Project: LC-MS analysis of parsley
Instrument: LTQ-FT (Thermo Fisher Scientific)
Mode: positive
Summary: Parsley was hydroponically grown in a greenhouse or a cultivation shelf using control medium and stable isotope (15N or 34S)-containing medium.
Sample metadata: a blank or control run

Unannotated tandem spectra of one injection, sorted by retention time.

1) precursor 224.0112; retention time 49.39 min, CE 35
<peaks>
117.0941 [1]
123.1000 [1]
135.0760 [3]
152.1660 [11]
153.1082 [15]
158.9846 [1]
162.9402 [2]
165.1459 [4]
171.0961 [2]
179.0888 [2]
179.9623 [3]
181.1785 [2]
182.9399 [100]
193.0712 [1]
194.9314 [3]
203.0094 [1]
205.1653 [11]
206.2482 [6]
207.1109 [31]
208.2010 [18]
209.0168 [3]
</peaks>

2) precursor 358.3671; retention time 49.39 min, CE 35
<peaks>
106.1023 [10]
185.1151 [1]
202.2023 [7]
203.1748 [3]
265.3004 [1]
297.0382 [1]
298.1651 [5]
299.3179 [3]
312.3806 [7]
313.2157 [3]
316.1889 [1]
318.0680 [3]
323.3069 [3]
330.3297 [1]
331.3390 [1]
334.9932 [1]
341.3813 [100]
</peaks>

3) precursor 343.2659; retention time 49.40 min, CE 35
<peaks>
145.0292 [1]
247.2816 [1]
273.1446 [2]
283.1628 [1]
296.3513 [6]
301.8718 [4]
307.1926 [6]
325.3750 [100]
</peaks>

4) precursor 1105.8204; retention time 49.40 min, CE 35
<peaks>
1024.9153 [28]
1031.6311 [22]
1042.1738 [10]
1087.8219 [5]
1088.4922 [100]
</peaks>

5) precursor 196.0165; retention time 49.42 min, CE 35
<peaks>
71.9479 [2]
83.0263 [1]
83.9992 [3]
90.1115 [1]
96.0474 [3]
107.0636 [3]
108.8729 [1]
109.9936 [2]
111.1220 [1]
113.1501 [3]
124.1031 [5]
125.1242 [2]
126.1287 [2]
133.1727 [5]
135.1221 [5]
138.0685 [100]
139.0586 [12]
146.9861 [1]
149.9925 [2]
151.0328 [5]
152.0213 [14]
153.0871 [3]
154.9234 [98]
162.8725 [3]
167.0001 [6]
168.0376 [7]
172.8923 [5]
174.8796 [6]
177.1234 [14]
178.0911 [12]
179.1944 [1]
185.0000 [2]
</peaks>

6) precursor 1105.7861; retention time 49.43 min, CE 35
<peaks>
1046.0249 [68]
1085.6685 [100]
</peaks>

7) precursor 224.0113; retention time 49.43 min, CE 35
<peaks>
81.9654 [1]
94.8875 [2]
109.1360 [2]
137.1044 [1]
137.8778 [2]
145.1674 [1]
149.0541 [1]
152.0422 [8]
153.1711 [10]
154.1228 [1]
164.0938 [1]
165.0739 [4]
165.9949 [1]
181.9643 [4]
182.9021 [100]
187.0542 [4]
195.1759 [6]
196.1503 [3]
203.0840 [2]
205.1963 [11]
206.1166 [8]
207.1057 [21]
208.0601 [15]
209.1957 [3]
210.1387 [3]
</peaks>

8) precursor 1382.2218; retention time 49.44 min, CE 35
<peaks>
586.4028 [82]
1318.7837 [100]
1371.6426 [60]
</peaks>

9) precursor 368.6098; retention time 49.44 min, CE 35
<peaks>
115.9799 [12]
130.1465 [2]
133.0262 [3]
147.1445 [4]
149.1690 [6]
155.0698 [3]
171.1517 [6]
183.1704 [3]
236.0918 [3]
254.2698 [6]
257.2405 [4]
264.2812 [3]
278.1781 [4]
281.0675 [4]
283.1264 [3]
284.3359 [11]
292.2722 [4]
295.1101 [12]
308.0851 [4]
309.8047 [8]
311.2612 [5]
312.3294 [13]
313.1507 [4]
323.2568 [7]
326.3505 [32]
327.1880 [45]
328.2791 [7]
332.2840 [14]
333.2463 [11]
338.0529 [3]
345.2829 [12]
348.2094 [4]
350.3465 [100]
351.2715 [35]
352.2434 [10]
353.2210 [3]
</peaks>

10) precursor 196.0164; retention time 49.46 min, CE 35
<peaks>
88.9547 [2]
95.1151 [2]
106.8604 [1]
108.1165 [1]
110.1356 [3]
124.0424 [6]
132.8713 [4]
134.0032 [6]
138.0686 [100]
139.0928 [11]
140.0695 [2]
149.0787 [2]
150.1647 [1]
151.1953 [4]
151.9758 [9]
153.0659 [5]
154.9045 [80]
163.0870 [2]
167.0917 [3]
168.1590 [2]
172.7898 [4]
177.0586 [9]
178.0515 [10]
179.0908 [3]
180.1159 [2]
181.0628 [3]
184.0514 [4]
</peaks>

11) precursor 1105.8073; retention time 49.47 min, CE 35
<peaks>
945.6370 [55]
1062.6802 [78]
1078.6355 [100]
1088.0648 [32]
</peaks>

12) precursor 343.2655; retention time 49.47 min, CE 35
<peaks>
125.1387 [7]
135.0527 [9]
139.1600 [7]
145.0751 [11]
151.1908 [15]
154.8752 [10]
169.1782 [12]
171.2013 [14]
173.1033 [11]
177.2159 [14]
178.9267 [10]
183.1112 [12]
184.9500 [8]
189.0292 [12]
192.0742 [7]
195.2115 [8]
197.1902 [13]
211.0313 [11]
230.7336 [12]
244.2136 [10]
247.2676 [37]
253.9967 [19]
265.1947 [9]
267.2625 [14]
268.7455 [17]
283.2782 [15]
285.2118 [6]
286.1148 [15]
293.2637 [6]
299.2391 [7]
302.0174 [100]
312.2733 [14]
319.9723 [11]
322.2302 [8]
327.1972 [7]
334.2506 [14]
</peaks>

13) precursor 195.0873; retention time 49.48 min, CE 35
<peaks>
88.9597 [7]
109.9796 [3]
111.1098 [1]
121.1078 [1]
124.0226 [6]
132.9647 [8]
135.0941 [3]
136.9753 [2]
137.9783 [100]
145.1139 [1]
149.0473 [3]
151.1024 [9]
152.1941 [4]
153.0777 [5]
153.9299 [9]
159.0994 [1]
165.1488 [2]
166.9986 [4]
171.8325 [1]
175.0932 [2]
176.0973 [6]
177.1478 [25]
178.0723 [1]
</peaks>

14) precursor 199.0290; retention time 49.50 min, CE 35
<peaks>
66.9995 [5]
68.9740 [11]
70.0584 [2]
71.0140 [2]
72.0395 [6]
79.0134 [5]
80.9951 [18]
82.0440 [3]
83.0039 [26]
86.0876 [6]
91.0434 [2]
92.9639 [14]
94.9598 [15]
96.9948 [24]
97.9922 [3]
100.0375 [10]
107.0513 [14]
108.1015 [2]
109.0840 [5]
110.1316 [2]
111.0212 [14]
112.1160 [3]
114.0693 [10]
121.0060 [15]
123.1639 [2]
124.8674 [11]
128.0520 [11]
135.0167 [4]
139.1041 [3]
143.1404 [1]
157.9329 [100]
163.1879 [5]
171.1082 [5]
177.9197 [1]
180.1274 [5]
181.1745 [12]
</peaks>

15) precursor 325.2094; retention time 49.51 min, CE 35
<peaks>
211.9366 [4]
213.1617 [3]
268.1870 [99]
269.1762 [100]
279.1305 [2]
284.0626 [3]
289.2773 [1]
307.3431 [9]
</peaks>

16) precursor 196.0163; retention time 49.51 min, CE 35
<peaks>
84.0525 [1]
92.9930 [1]
94.8931 [2]
113.0706 [2]
120.8733 [2]
125.1496 [2]
132.9662 [4]
138.1043 [100]
139.1216 [22]
150.1026 [5]
152.0488 [7]
153.1523 [3]
154.0755 [5]
154.8891 [100]
161.1593 [2]
162.8288 [4]
167.2152 [3]
168.1602 [4]
172.8556 [5]
178.0515 [9]
179.1851 [3]
180.1795 [3]
</peaks>

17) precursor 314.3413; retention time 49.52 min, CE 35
<peaks>
272.2619 [2]
273.0024 [3]
278.3129 [1]
291.0917 [2]
296.3436 [100]
297.1206 [1]
</peaks>

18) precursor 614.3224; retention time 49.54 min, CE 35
<peaks>
183.8547 [13]
226.2057 [7]
227.0042 [4]
271.0129 [8]
309.3340 [16]
327.3081 [10]
335.6729 [25]
347.2465 [6]
351.1469 [18]
405.4483 [12]
436.9962 [7]
446.7438 [11]
459.1829 [8]
463.2549 [7]
475.9771 [5]
496.4753 [13]
520.0140 [4]
536.2502 [11]
540.1000 [7]
543.5484 [12]
544.3940 [5]
552.3306 [8]
553.0093 [4]
568.4872 [8]
569.8896 [24]
571.6108 [10]
573.1202 [5]
574.8641 [14]
576.0579 [6]
577.3647 [18]
578.1795 [14]
588.4576 [8]
595.9120 [52]
596.5222 [97]
597.2664 [100]
610.1776 [7]
</peaks>

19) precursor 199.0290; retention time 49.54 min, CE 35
<peaks>
66.8823 [3]
69.0141 [11]
71.0062 [2]
72.0080 [6]
73.1030 [1]
78.9405 [4]
80.9650 [13]
82.0595 [2]
82.9948 [20]
84.0070 [2]
86.1231 [5]
93.0357 [10]
94.0586 [1]
95.0212 [11]
96.1245 [3]
96.9850 [23]
100.0798 [8]
107.0278 [15]
109.0897 [5]
111.0737 [10]
112.1275 [2]
114.1056 [7]
115.0452 [1]
121.0536 [14]
124.1004 [2]
124.9509 [4]
128.0737 [7]
129.0388 [2]
135.1078 [3]
139.1467 [3]
156.0706 [3]
157.9128 [100]
163.0803 [5]
171.1271 [3]
180.2322 [5]
181.1222 [8]
</peaks>

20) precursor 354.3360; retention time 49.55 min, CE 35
<peaks>
312.1795 [1]
326.3984 [100]
336.3353 [18]
337.3011 [3]
</peaks>

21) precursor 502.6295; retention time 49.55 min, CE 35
<peaks>
223.2577 [7]
280.8327 [9]
285.8732 [10]
327.3831 [5]
344.9035 [7]
413.6924 [13]
428.0422 [9]
439.3750 [12]
444.9643 [10]
449.4062 [11]
451.9697 [5]
455.4059 [19]
456.4974 [25]
457.8226 [27]
459.7862 [4]
460.4931 [11]
461.1745 [6]
466.5197 [8]
471.4635 [7]
477.2950 [21]
478.7357 [5]
481.5785 [18]
484.2138 [74]
485.2575 [100]
492.9079 [25]
493.8340 [15]
498.6949 [20]
</peaks>

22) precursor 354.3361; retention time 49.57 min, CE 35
<peaks>
267.1649 [1]
312.9019 [3]
318.3947 [1]
326.4042 [100]
335.2798 [2]
336.3206 [23]
337.3103 [5]
</peaks>

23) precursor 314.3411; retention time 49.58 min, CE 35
<peaks>
270.2648 [2]
272.9855 [5]
286.3463 [52]
290.8669 [2]
296.3275 [100]
297.2211 [1]
</peaks>

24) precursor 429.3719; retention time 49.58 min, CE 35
<peaks>
161.1770 [2]
165.0382 [6]
173.0915 [6]
186.9934 [4]
221.1852 [8]
229.1678 [3]
231.2484 [3]
233.2264 [10]
235.2844 [9]
239.0332 [2]
243.2948 [3]
247.1250 [10]
249.2655 [6]
265.9570 [2]
271.2643 [7]
275.2173 [10]
285.2951 [3]
287.1699 [3]
289.2363 [10]
295.2596 [2]
301.2675 [6]
317.3209 [4]
329.0263 [6]
341.1101 [5]
343.2880 [2]
345.2185 [2]
347.3787 [3]
350.3058 [2]
355.1744 [3]
371.3098 [4]
387.2005 [5]
388.1130 [6]
393.3408 [50]
402.6717 [3]
410.6561 [6]
411.4340 [100]
</peaks>

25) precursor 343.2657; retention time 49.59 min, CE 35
<peaks>
123.0513 [1]
296.3619 [3]
300.7292 [1]
301.9168 [6]
307.2832 [6]
314.3751 [78]
325.3534 [100]
</peaks>

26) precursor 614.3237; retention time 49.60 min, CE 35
<peaks>
176.8626 [5]
232.8932 [9]
271.1772 [14]
281.2176 [3]
307.3337 [14]
313.9402 [6]
315.6835 [11]
335.1454 [8]
357.1440 [6]
358.0989 [9]
369.1273 [9]
370.9330 [9]
381.0226 [4]
410.2764 [8]
418.9124 [10]
425.6739 [10]
441.3007 [4]
458.9525 [9]
463.1381 [8]
498.2495 [6]
508.2794 [24]
509.1231 [13]
520.7503 [5]
521.3745 [7]
554.9520 [5]
567.7877 [13]
569.0584 [4]
570.4115 [3]
571.1435 [10]
572.5991 [14]
578.1662 [6]
593.8755 [9]
594.7142 [5]
596.2250 [100]
597.3826 [59]
604.6841 [20]
</peaks>

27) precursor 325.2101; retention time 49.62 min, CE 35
<peaks>
212.1795 [2]
213.1245 [3]
268.1988 [68]
269.1883 [100]
279.0507 [1]
283.9791 [1]
296.7533 [1]
306.7538 [2]
307.3565 [8]
309.2410 [1]
</peaks>

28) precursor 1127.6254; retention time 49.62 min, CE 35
<peaks>
830.7622 [12]
916.8970 [22]
931.3145 [61]
1036.9772 [24]
1045.1860 [10]
1108.8997 [100]
1110.2808 [86]
</peaks>

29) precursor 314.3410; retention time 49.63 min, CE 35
<peaks>
240.1283 [1]
268.3223 [2]
270.2188 [1]
273.0815 [6]
286.3224 [45]
290.9469 [2]
296.3678 [100]
297.1960 [2]
</peaks>

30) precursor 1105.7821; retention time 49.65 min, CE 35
<peaks>
621.9215 [66]
913.9703 [27]
977.6042 [15]
1060.3630 [32]
1062.7977 [44]
1069.7598 [100]
</peaks>

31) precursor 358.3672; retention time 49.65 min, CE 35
<peaks>
102.0659 [4]
106.0788 [14]
164.9873 [4]
203.1356 [2]
233.0800 [1]
247.0369 [1]
259.1883 [2]
276.1424 [1]
281.2384 [1]
299.2967 [2]
303.3797 [1]
313.3613 [6]
316.7657 [2]
317.8468 [4]
323.3882 [4]
325.3325 [1]
335.9341 [1]
341.3993 [100]
343.0939 [2]
</peaks>

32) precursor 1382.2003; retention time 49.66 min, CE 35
<peaks>
1186.4158 [100]
1355.8103 [43]
1363.8921 [87]
</peaks>

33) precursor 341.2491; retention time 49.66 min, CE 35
<peaks>
107.0566 [2]
109.0562 [3]
115.8981 [5]
121.1260 [4]
123.0759 [1]
135.1371 [3]
147.1825 [2]
149.0671 [3]
161.1476 [3]
173.1138 [1]
177.0482 [3]
183.0544 [2]
185.2394 [1]
187.1289 [4]
188.0633 [1]
215.8204 [2]
217.1295 [2]
255.1865 [3]
283.2976 [2]
295.1185 [3]
296.3544 [5]
297.2402 [4]
300.1233 [5]
305.3079 [7]
322.6630 [16]
323.2688 [100]
324.3943 [2]
325.3312 [2]
332.2651 [2]
</peaks>

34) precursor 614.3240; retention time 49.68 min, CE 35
<peaks>
198.8960 [9]
207.2547 [5]
223.2142 [5]
256.0369 [5]
265.1974 [5]
286.9685 [13]
289.0273 [12]
290.2380 [6]
306.1379 [9]
311.3585 [5]
316.3531 [8]
352.8586 [7]
362.6557 [6]
368.1025 [6]
374.1140 [14]
439.0067 [10]
457.2660 [10]
462.2925 [6]
463.0854 [6]
475.0211 [16]
476.2963 [10]
481.5403 [5]
501.3869 [12]
509.4776 [5]
514.0358 [12]
520.8825 [16]
521.5724 [15]
549.9683 [21]
569.2151 [9]
570.0876 [6]
571.2940 [14]
578.2610 [11]
596.3292 [100]
597.2150 [54]
601.3516 [23]
605.5628 [17]
</peaks>

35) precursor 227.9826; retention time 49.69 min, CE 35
<peaks>
109.0827 [2]
133.1428 [3]
139.9474 [1]
142.1237 [1]
154.1002 [3]
169.8896 [2]
171.1022 [1]
175.1668 [2]
182.0318 [2]
184.0580 [1]
184.8994 [1]
186.9023 [100]
200.0511 [1]
209.2019 [2]
210.1322 [9]
211.1611 [1]
</peaks>

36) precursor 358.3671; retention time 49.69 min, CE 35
<peaks>
102.0087 [40]
106.0392 [100]
121.1570 [4]
122.9091 [4]
165.1585 [7]
170.1366 [5]
171.1625 [4]
184.1627 [9]
193.1076 [6]
202.1206 [9]
204.2033 [5]
227.2676 [7]
231.1694 [6]
234.9859 [7]
241.2852 [6]
256.2518 [5]
268.8910 [6]
274.9287 [5]
281.1676 [6]
286.2175 [41]
287.1469 [17]
298.3683 [22]
299.2393 [5]
300.3099 [6]
303.2950 [8]
305.2045 [7]
312.3367 [42]
313.3125 [24]
318.3084 [32]
323.2664 [30]
324.0661 [5]
325.8116 [5]
327.0432 [16]
335.9726 [7]
342.3824 [33]
343.1955 [15]
</peaks>

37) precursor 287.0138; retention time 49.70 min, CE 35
<peaks>
106.9445 [1]
122.9598 [4]
141.9990 [1]
145.1513 [1]
154.1219 [3]
155.0813 [3]
155.9783 [2]
163.1414 [1]
169.2005 [4]
170.0425 [2]
171.2038 [2]
175.1494 [4]
184.9595 [1]
187.1262 [1]
189.1143 [3]
197.0932 [2]
198.1793 [4]
202.0330 [1]
213.1504 [2]
220.1791 [1]
225.0838 [3]
226.2787 [2]
227.1738 [5]
231.1991 [2]
242.1041 [3]
244.2814 [6]
245.8766 [61]
251.0582 [6]
255.1372 [9]
257.1757 [2]
258.2491 [7]
259.1603 [8]
268.3066 [100]
269.1878 [56]
271.0832 [3]
275.3152 [2]
</peaks>

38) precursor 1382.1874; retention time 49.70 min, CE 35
<peaks>
1284.3591 [100]
1361.9753 [71]
</peaks>

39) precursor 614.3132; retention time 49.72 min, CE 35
<peaks>
189.0450 [6]
263.8087 [12]
280.8654 [7]
286.7416 [7]
302.0781 [9]
314.7758 [12]
344.1367 [7]
345.0245 [8]
345.7657 [7]
347.9889 [7]
371.9492 [10]
425.4380 [6]
464.5150 [7]
467.5392 [18]
481.5325 [4]
496.3221 [7]
497.4022 [51]
502.2621 [6]
508.3482 [8]
509.3719 [10]
520.8387 [8]
526.3801 [9]
555.3113 [7]
559.0432 [5]
567.3978 [9]
568.1332 [25]
573.8464 [8]
578.2185 [7]
582.0356 [18]
585.8041 [10]
590.8981 [12]
596.1230 [100]
597.3259 [25]
598.8101 [11]
599.7211 [13]
604.7411 [11]
</peaks>

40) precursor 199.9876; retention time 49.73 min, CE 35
<peaks>
83.9503 [1]
157.1361 [1]
158.8878 [100]
176.9202 [1]
181.9825 [2]
</peaks>
